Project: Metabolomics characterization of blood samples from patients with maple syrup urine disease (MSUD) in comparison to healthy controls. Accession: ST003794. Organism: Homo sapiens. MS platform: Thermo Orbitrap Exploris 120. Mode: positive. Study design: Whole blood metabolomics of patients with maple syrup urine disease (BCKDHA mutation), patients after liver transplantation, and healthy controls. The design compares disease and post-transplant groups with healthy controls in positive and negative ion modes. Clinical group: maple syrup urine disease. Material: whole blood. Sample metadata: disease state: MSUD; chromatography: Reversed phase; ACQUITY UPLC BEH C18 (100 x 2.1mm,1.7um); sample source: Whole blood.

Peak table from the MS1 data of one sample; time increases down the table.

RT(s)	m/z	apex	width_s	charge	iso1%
91	127.039	1.6e5	13	-	-
92	153.066	7.3e5	1	-	-
92	479.584	2.1e5	5	-	-
92	293.109	2.0e5	5	1	16
92	349.018	2.0e5	5	-	-
92	293.089	1.7e5	3	-	-
92	428.037	1.4e6	4	1	11
92	87.081	1.2e6	14	-	-
92	294.096	2.0e5	4	-	-
92	160.060	1.7e5	4	-	-
92	347.012	1.5e5	5	1	22
92	560.079	1.3e5	1	-	-
93	482.811	4.8e5	13	-	-
93	526.954	2.1e5	3	-	-
93	293.087	1.9e5	4	-	-
93	136.062	1.4e5	6	-	-
93	186.956	1.6e6	1	1	4
93	74.096	1.2e6	5	-	-
93	184.986	1.1e6	2	-	-
93	606.920	9.6e5	3	-	-
93	118.086	9.5e5	2	-	-
93	176.972	7.3e5	12	-	-
93	365.883	5.0e5	12	-	-
93	163.940	4.6e5	4	-	-
93	186.981	4.5e5	12	-	-
93	200.972	4.3e5	29	-	-
93	114.972	2.5e5	6	-	-
93	372.545	1.4e6	1	-	-
93	377.100	1.1e6	1	-	-
94	378.115	1.7e6	1	-	-
94	318.503	9.7e5	1	-	-
94	325.423	9.2e5	1	-	-
94	368.617	7.3e5	1	-	-
94	371.604	6.9e5	1	-	-
94	362.102	1.7e6	1	-	-
94	364.873	1.6e6	1	-	-
94	472.756	1.6e6	1	2	37
94	179.128	1.4e6	1	-	-
94	301.679	1.4e6	1	-	-
94	371.643	1.4e6	1	2	42
94	416.112	1.4e6	1	-	-
94	568.138	1.3e6	1	-	-
94	343.094	1.3e6	1	-	-
94	612.128	1.2e6	1	-	-
94	164.074	1.2e6	1	-	-
94	314.091	1.1e6	2	-	-
94	366.133	1.1e6	1	-	-
94	165.113	1.1e6	1	-	-
94	752.223	1.0e6	1	-	-
94	200.603	8.9e5	2	-	-
94	213.123	8.9e5	1	-	-
94	377.613	8.8e5	1	-	-
94	406.128	8.4e5	1	-	-
94	350.102	8.3e5	1	-	-
94	318.175	8.3e5	1	-	-
94	390.612	8.3e5	1	-	-
94	490.251	8.1e5	1	-	-
94	352.117	8.0e5	1	-	-
94	167.056	7.3e5	1	-	-
94	315.677	7.0e5	1	-	-
94	290.135	6.9e5	1	-	-
94	425.998	6.8e5	2	-	-
94	347.692	6.7e5	1	-	-
94	363.177	6.4e5	1	-	-
94	586.338	6.0e5	1	-	-
94	201.123	5.8e5	1	-	-
94	367.609	5.5e5	1	-	-
94	428.141	5.3e5	1	-	-
94	413.214	5.0e5	1	-	-
94	395.899	4.7e5	1	-	-
94	154.050	4.7e5	2	-	-
94	374.101	4.3e5	1	-	-
94	361.517	4.0e5	1	-	-
94	452.170	3.9e5	2	-	-
94	657.375	3.5e5	1	-	-
94	122.097	1.6e6	1	-	-
94	461.249	1.5e6	1	3	71
94	272.135	1.3e6	2	-	-
94	581.249	1.3e6	1	-	-
94	191.082	1.3e6	1	-	-
94	403.887	1.2e6	2	3	78
94	203.081	1.2e6	2	-	-
94	162.058	1.2e6	1	-	-
94	426.249	1.2e6	1	-	-
94	475.149	1.1e6	2	-	-
94	493.197	9.9e5	1	-	-
94	394.128	9.8e5	1	-	-
94	367.150	9.7e5	1	-	-
94	422.123	9.5e5	2	-	-
94	322.077	9.5e5	1	-	-
94	448.139	9.1e5	1	-	-
94	480.165	8.9e5	1	-	-
94	194.118	8.4e5	2	-	-
94	237.087	8.4e5	2	-	-
94	279.134	8.1e5	1	-	-
94	334.107	7.3e5	1	-	-
94	244.658	7.2e5	2	-	-
94	276.163	7.2e5	1	-	-
94	436.138	7.1e5	2	-	-
94	244.166	6.6e5	1	-	-
94	492.165	6.5e5	2	-	-
94	204.123	6.3e5	2	-	-
94	383.125	6.2e5	1	-	-
94	608.257	6.1e5	1	-	-
94	414.907	6.1e5	1	-	-
94	272.160	6.0e5	1	-	-
94	210.112	5.9e5	2	-	-
94	691.370	5.7e5	1	-	-
94	911.761	5.5e5	1	-	-
94	456.245	5.2e5	1	-	-
94	432.245	5.0e5	1	-	-
94	144.066	4.5e5	1	-	-
94	196.097	3.2e5	2	-	-
94	273.655	1.5e6	1	-	-
94	478.185	1.4e6	2	-	-
94	78.882	1.2e6	1	-	-
94	621.946	1.2e6	1	-	-
94	456.845	1.1e6	1	-	-
94	360.202	9.9e5	2	-	-
94	732.796	9.5e5	2	-	-
94	78.898	8.6e5	1	-	-
94	456.645	8.3e5	1	-	-
94	103.055	7.5e5	1	-	-
94	78.914	7.2e5	1	-	-
94	92.029	7.2e5	1	-	-
94	92.011	6.9e5	1	-	-
94	663.517	6.3e5	1	-	-
94	251.665	5.1e5	1	-	-
94	482.273	4.6e5	1	-	-
94	357.213	3.9e5	1	-	-
94	300.179	3.8e5	2	-	-
95	167.084	1.7e6	1	-	-
95	195.123	1.7e6	2	-	-
95	854.428	1.3e6	1	2	60
95	192.065	1.3e6	1	-	-
95	614.348	1.1e6	1	3	124
95	260.160	1.0e6	2	-	-
95	732.653	9.7e5	1	-	-
95	450.761	9.3e5	1	-	-
95	854.761	9.2e5	1	-	-
95	217.105	8.9e5	1	-	-
95	538.781	8.5e5	1	-	-
95	538.531	8.5e5	1	-	-
95	479.022	7.7e5	1	-	-
95	854.260	6.8e5	1	3	200
95	572.299	6.3e5	2	-	-
95	830.588	6.2e5	1	3	107
95	757.799	6.2e5	1	-	-
95	300.192	5.9e5	2	-	-
95	407.548	5.5e5	2	-	-
95	74.096	4.9e5	1	-	-
95	242.150	4.8e5	2	-	-
95	384.178	4.6e5	1	-	-
95	283.668	4.6e5	1	-	-
95	358.126	3.8e5	1	-	-
95	425.167	1.7e6	1	-	-
95	494.181	1.4e6	2	-	-
95	219.080	1.0e6	1	-	-
95	464.767	1.0e6	1	-	-
95	464.516	9.8e5	1	2	68
95	609.117	9.4e5	1	-	-
95	478.772	9.0e5	1	2	78
95	698.378	8.0e5	1	2	68
95	261.650	7.4e5	1	-	-
95	830.756	7.2e5	1	-	-
95	652.330	7.1e5	2	3	146
95	394.164	6.1e5	2	-	-
95	237.123	6.1e5	2	-	-
95	236.930	6.1e5	2	-	-
95	681.954	5.4e5	1	-	-
95	489.057	4.7e5	2	-	-
95	457.046	4.3e5	1	-	-
95	245.059	4.0e5	1	-	-
95	464.170	3.8e5	2	-	-
95	158.118	3.6e5	1	-	-
95	330.202	3.6e5	1	-	-
95	508.196	3.4e5	1	-	-
95	345.213	2.8e5	1	-	-
95	232.154	1.3e6	1	-	-
95	223.108	1.2e6	3	-	-
95	429.234	1.0e6	1	-	-
95	429.144	9.7e5	1	-	-
95	568.295	9.2e5	1	-	-
95	437.736	8.9e5	1	-	-
95	315.134	8.5e5	1	-	-
95	264.094	8.3e5	1	-	-
95	550.207	7.9e5	2	-	-
95	608.918	7.9e5	1	-	-
95	747.912	7.8e5	1	-	-
95	290.123	7.7e5	2	-	-
95	243.134	7.5e5	1	-	-
95	568.462	7.4e5	1	-	-
95	415.255	7.4e5	1	-	-
95	523.267	7.2e5	1	-	-
95	370.227	7.0e5	1	-	-
95	304.150	6.9e5	2	-	-
95	666.546	6.2e5	1	-	-
95	528.691	6.0e5	1	-	-
95	531.139	5.8e5	1	-	-
95	256.176	5.5e5	1	-	-
